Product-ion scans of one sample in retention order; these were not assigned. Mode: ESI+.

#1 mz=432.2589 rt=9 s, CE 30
strong (>30%): 88.1119 97.9429 103.0579 120.0068 374.1169
medium (5-30%): 103.0732

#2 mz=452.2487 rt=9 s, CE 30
strong (>30%): 99.0445 139.9916 198.0323 303.9744 348.1429

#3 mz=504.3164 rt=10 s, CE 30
strong (>30%): 59.0893 79.0480 88.1122 99.0437 106.0593 301.9128 302.1780 333.7629

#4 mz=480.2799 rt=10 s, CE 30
strong (>30%): 55.9855 58.9598 99.8893 108.0800 268.7527

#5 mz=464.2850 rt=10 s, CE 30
strong (>30%): 87.9684 88.1118 97.0649 232.0678 415.2277

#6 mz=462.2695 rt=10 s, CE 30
strong (>30%): 59.0604 83.0168 88.1120 99.0445 113.0604 115.0753 123.0805 353.3233

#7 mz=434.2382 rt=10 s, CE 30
strong (>30%): 69.0451 88.1120 99.0440 101.0591 113.0597 134.9809 192.9556 204.9052 370.3170

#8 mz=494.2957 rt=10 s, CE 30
strong (>30%): 64.2169 87.4600 474.4607 482.2463

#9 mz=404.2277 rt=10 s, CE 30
strong (>30%): 61.0284 88.1119 102.1277 113.0592 305.2658

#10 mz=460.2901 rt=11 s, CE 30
strong (>30%): 88.1121 95.0842 102.1277 123.0803

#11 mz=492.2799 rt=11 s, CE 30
strong (>30%): 65.6640 70.6923 74.6444 77.5678

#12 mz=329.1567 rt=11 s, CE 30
strong (>30%): 84.6652 97.6239 257.2641 267.3447 316.8503 329.1593

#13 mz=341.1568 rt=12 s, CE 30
strong (>30%): 123.9551 183.0615 209.0791 341.1538

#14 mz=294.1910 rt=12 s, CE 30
strong (>30%): 84.5318 94.8172 112.0334 155.0700 246.6233 266.8602

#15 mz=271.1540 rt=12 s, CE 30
strong (>30%): 86.1062 88.0861 136.1593 167.1077 189.9415 192.1283

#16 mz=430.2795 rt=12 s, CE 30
strong (>30%): 88.1121 97.0649 120.9163 223.8958
medium (5-30%): 259.7774 347.3079

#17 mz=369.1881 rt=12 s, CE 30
strong (>30%): 52.4037 52.7521 56.2890 62.7618 84.1257 100.2689 150.0202

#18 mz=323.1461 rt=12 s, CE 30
strong (>30%): 53.1575 53.1650 78.2059 102.8473 323.1482
medium (5-30%): 56.7855 57.7147 76.0384 235.7249

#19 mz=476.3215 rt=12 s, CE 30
strong (>30%): 81.9898 175.9717 203.0588 404.3746

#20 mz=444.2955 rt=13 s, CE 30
strong (>30%): 69.9373 88.1118 162.9344 352.8183

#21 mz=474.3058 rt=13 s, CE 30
strong (>30%): 88.1121 108.6434
medium (5-30%): 82.6028

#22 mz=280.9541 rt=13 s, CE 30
strong (>30%): 104.9920
medium (5-30%): 51.4432 77.2074 121.5824 220.3102

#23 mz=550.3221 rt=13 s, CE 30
strong (>30%): 200.2327 289.1207 475.6929 483.3148

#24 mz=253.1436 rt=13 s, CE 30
strong (>30%): 50.9013 137.0960 248.7952 253.1406

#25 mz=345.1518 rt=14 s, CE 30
strong (>30%): 62.4006 63.7805 75.0498 88.1118 171.4905 322.2207

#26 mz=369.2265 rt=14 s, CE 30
strong (>30%): 51.2595 209.0794 223.5454 279.5802 354.8955

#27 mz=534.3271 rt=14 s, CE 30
strong (>30%): 57.0191 88.1117 95.9609 154.0383 354.3912 485.4081

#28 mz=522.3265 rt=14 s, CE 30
strong (>30%): 86.8999 88.1119 101.2007 435.7645

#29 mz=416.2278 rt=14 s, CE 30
strong (>30%): 88.1120 116.9504 189.7050 335.1022

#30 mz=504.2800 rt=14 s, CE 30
strong (>30%): 88.1119 102.1272
medium (5-30%): 71.0971 74.0962 88.1056 97.0639

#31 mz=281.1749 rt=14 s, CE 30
strong (>30%): 104.9921
medium (5-30%): 53.3731 121.2340 126.1089 138.0761 243.4371

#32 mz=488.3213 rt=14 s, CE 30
strong (>30%): 88.1118 96.0024 123.0801 128.0896 213.1100 471.3865

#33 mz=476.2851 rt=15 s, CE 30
strong (>30%): 52.3425 58.6636 97.0644 103.7231 282.6281 438.9810

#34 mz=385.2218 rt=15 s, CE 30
strong (>30%): 85.9261 88.1121 97.0650 123.0417 138.1464 311.1438

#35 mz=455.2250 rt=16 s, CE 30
strong (>30%): 123.0420 209.8623 309.6265 455.2274

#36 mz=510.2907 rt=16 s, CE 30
strong (>30%): 98.3937 102.6616 124.4902 151.8383 161.3750 239.6459

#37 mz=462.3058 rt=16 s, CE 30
strong (>30%): 75.0953 80.9105 88.1123 99.0437 102.1276 123.0811 132.0786 293.2964

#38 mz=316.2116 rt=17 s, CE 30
strong (>30%): 64.0637 76.9063 111.0446 165.9958 316.2139

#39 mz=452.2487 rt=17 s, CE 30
strong (>30%): 56.9363 95.9090 121.0866 279.2449

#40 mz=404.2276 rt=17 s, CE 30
strong (>30%): 52.7122 62.7029 85.8667 88.1122 89.7818 97.0651 110.2803 143.6856

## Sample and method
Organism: Caenorhabditis elegans
Acquired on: Thermo Orbitrap ID-X Tribrid
Time: day 1 adult
Medium: NGM plates with OP50, 51 mM NaCl
Method: positive mode lipidomics, C18
Genotype: wild type
Material: whole worms (day 1 adults)
Sample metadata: sample source: C.Elegans tissue
Project: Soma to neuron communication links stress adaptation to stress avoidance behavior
